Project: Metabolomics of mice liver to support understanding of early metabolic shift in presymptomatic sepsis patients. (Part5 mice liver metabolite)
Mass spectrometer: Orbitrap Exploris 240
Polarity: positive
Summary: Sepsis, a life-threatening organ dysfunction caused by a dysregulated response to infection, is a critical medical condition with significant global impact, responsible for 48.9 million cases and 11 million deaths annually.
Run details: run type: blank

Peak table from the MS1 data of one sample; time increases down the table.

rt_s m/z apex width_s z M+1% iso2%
553 710.634 2.3e5 5 - - -
553 834.687 2.1e5 8 - - -
553 714.079 1.8e5 4 - - -
554 945.308 3.3e5 10 - - -
554 742.879 2.9e5 10 - - -
554 789.314 2.9e5 12 3 108 -
554 749.454 2.6e5 15 - - -
554 945.573 2.4e5 7 - - -
555 789.258 3.2e5 9 - - -
555 746.299 2.8e5 7 - - -
555 787.704 2.5e5 5 - - -
556 834.625 4.2e5 4 - - -
556 95.085 4.1e5 5 - - -
556 323.200 4.1e5 4 - - -
556 783.981 3.9e5 7 - - -
556 109.101 3.9e5 5 - - -
556 834.039 3.7e5 6 - - -
556 886.229 3.7e5 9 - - -
556 747.773 3.6e5 9 - - -
556 834.566 3.4e5 3 1 78 -
556 372.347 3.4e5 3 - - -
556 203.086 3.4e5 19 - - -
556 415.210 3.4e5 5 - - -
556 709.485 3.3e5 10 - - -
556 675.557 3.3e5 5 - - -
556 791.143 2.9e5 9 - - -
556 830.155 2.8e5 8 - - -
556 710.533 2.5e5 5 - - -
556 306.264 2.4e5 4 - - -
556 749.346 2.2e5 12 - - -
556 787.648 2.2e5 10 - - -
556 887.727 2.1e5 7 - - -
556 226.217 1.7e5 3 - - -
556 791.089 4.1e5 4 - - -
556 789.370 3.9e5 9 - - -
556 886.478 3.9e5 7 - - -
556 201.185 3.6e5 3 - - -
556 837.508 2.4e5 10 - - -
556 788.481 2.4e5 14 - - -
556 837.447 2.3e5 11 - - -
557 675.796 3.4e5 9 - - -
557 503.205 3.1e5 4 - - -
557 310.237 3.0e5 3 - - -
557 742.720 2.6e5 9 - - -
557 886.104 2.6e5 9 - - -
558 233.190 4.0e5 3 - - -
558 786.978 2.6e5 5 - - -
558 709.586 2.2e5 5 - - -
558 115.039 1.3e5 5 - - -
559 219.174 1.0e5 7 - - -
559 189.978 1.0e5 4 - - -
560 637.469 2.6e5 20 - - -
560 747.824 2.3e5 5 - - -
560 645.466 1.5e5 6 - - -
560 438.379 1.2e5 5 - - -
561 214.217 1.7e5 3 - - -
561 407.337 1.9e5 3 - - -
561 366.865 1.1e5 4 - - -
562 211.133 1.1e5 10 - - -
563 383.304 1.8e5 10 - - -
563 267.268 1.6e5 20 - - -
563 623.954 1.0e5 7 - - -
563 299.258 8.4e4 4 - - -
563 134.959 8.2e4 7 - - -
563 248.900 1.1e5 7 - - -
563 225.132 8.3e4 5 - - -
564 390.358 1.8e5 10 - - -
564 388.278 1.5e5 7 - - -
564 257.247 8.0e4 4 - - -
565 377.346 2.6e5 11 - - -
565 473.345 2.5e5 3 - - -
565 741.458 2.2e5 5 2 73 -
565 788.147 1.6e5 6 - - -
565 443.240 1.2e5 6 - - -
565 98.096 1.1e5 10 - - -
565 293.209 1.1e5 3 - - -
565 476.306 8.8e4 5 - - -
565 719.445 3.5e5 5 2 58 -
565 293.173 3.0e5 3 - - -
565 623.453 1.6e5 11 - - -
565 402.339 1.4e5 7 - - -
565 763.973 9.5e4 3 - - -
566 271.190 3.8e5 4 - - -
566 344.227 3.4e5 9 - - -
566 87.084 2.1e5 6 - - -
566 288.216 1.8e5 4 - - -
566 413.251 1.5e5 3 - - -
566 115.038 1.5e5 15 - - -
567 393.309 1.7e5 3 - - -
567 349.181 1.2e5 6 - - -
567 115.075 9.9e4 19 - - -
567 223.169 8.8e4 7 - - -
567 151.112 8.7e4 5 - - -
567 364.227 2.6e5 5 - - -
567 396.332 1.1e5 7 - - -
567 297.242 9.7e4 7 - - -
567 107.086 9.6e4 8 - - -
568 221.117 1.0e5 16 - - -
568 165.091 9.3e4 18 - - -
569 615.957 1.9e5 18 - - -
569 366.865 9.8e4 3 - - -
569 313.329 7.0e4 4 - - -
569 135.117 9.5e4 7 - - -
569 290.926 8.5e4 7 - - -
569 267.195 8.3e4 3 - - -
570 601.440 1.7e5 12 - - -
570 537.535 9.2e4 12 - - -
570 249.206 8.6e4 8 - - -
571 615.456 2.4e5 21 - - -
571 169.122 1.2e5 14 - - -
571 206.089 1.0e5 5 - - -
571 275.258 8.0e4 4 - - -
571 280.225 3.2e5 6 - - -
571 660.489 1.8e5 3 - - -
571 123.092 1.4e5 25 - - -
571 158.154 9.4e4 15 - - -
572 616.462 2.3e5 4 - - -
572 198.185 1.0e5 10 - - -
573 269.209 2.7e5 5 - - -
573 264.253 2.5e5 3 - - -
573 361.222 2.4e5 4 - - -
573 572.437 2.1e5 4 - - -
573 434.276 1.6e5 6 - - -
573 601.941 1.0e5 10 - - -
573 149.961 9.2e4 9 - - -
573 500.819 8.6e4 7 - - -
573 665.461 8.4e4 5 - - -
573 197.154 7.1e4 5 - - -
573 528.410 2.4e5 3 - - -
573 115.039 1.3e5 14 - - -
573 89.071 8.9e4 10 - - -
574 87.077 2.5e5 14 - - -
574 484.385 2.4e5 3 - - -
574 151.112 8.8e4 9 - - -
574 482.405 7.5e4 4 - - -
575 308.280 3.7e5 4 - - -
575 440.358 3.0e5 3 - - -
575 396.332 2.5e5 5 - - -
575 352.306 2.1e5 4 - - -
575 277.180 9.8e4 62 - - -
575 335.279 2.1e5 5 - - -
575 408.253 1.9e5 7 - - -
575 279.232 1.5e5 22 - - -
575 297.242 1.4e5 19 - - -
575 113.096 8.9e4 9 - - -
576 682.487 1.1e5 15 - - -
577 433.274 3.6e5 10 - - -
577 644.494 2.3e5 4 - - -
577 280.263 1.1e5 5 - - -
577 293.209 9.3e4 3 - - -
577 134.959 8.7e4 5 - - -
577 341.172 2.7e5 4 - - -
577 298.274 1.8e5 6 - - -
577 213.160 7.6e4 7 - - -
578 593.442 2.4e5 17 2 71 -
578 250.178 2.4e5 9 - - -
578 320.243 2.0e5 5 - - -
578 768.479 1.7e5 4 - - -
578 241.216 1.6e5 25 - - -
578 579.426 1.6e5 14 2 61 -
578 105.070 8.8e4 3 - - -
579 433.776 2.4e5 7 - - -
579 387.274 2.0e5 5 - - -
579 452.280 1.8e5 9 - - -
579 298.347 1.3e5 5 - - -
579 694.497 1.1e5 5 - - -
579 364.834 9.9e4 303 - - -
579 472.780 7.4e4 7 - - -
580 375.290 4.1e5 4 2 42 -
580 285.298 9.3e4 14 - - -
580 98.079 9.3e4 3 - - -
580 139.112 1.9e5 7 - - -
580 121.101 1.4e5 8 - - -
580 600.698 7.2e4 4 - - -
581 310.208 3.2e5 7 - - -
581 496.306 2.5e5 10 - - -
581 227.164 2.0e5 7 - - -
581 199.133 1.9e5 5 - - -
581 557.915 1.2e5 7 - - -
581 332.279 1.1e5 4 - - -
582 301.216 1.5e5 5 - - -
582 319.267 1.1e5 5 - - -
582 168.919 9.3e4 7 - - -
582 115.039 1.4e5 6 - - -
582 467.874 8.6e4 3 - - -
583 137.096 8.9e4 92 - - -
583 86.060 8.9e4 8 - - -
584 325.178 1.9e5 7 - - -
584 557.414 1.7e5 12 - - -
584 70.073 1.2e5 9 - - -
584 557.348 1.2e5 34 - - -
584 332.860 1.0e5 60 - - -
584 183.138 7.9e4 44 - - -
584 540.332 3.7e5 10 1 36 -
584 394.330 2.3e5 4 - - -
584 177.112 1.5e5 6 - - -
584 517.779 7.4e4 24 - - -
585 444.362 1.5e5 3 - - -
585 543.842 9.3e4 18 - - -
586 615.456 1.1e5 5 - - -
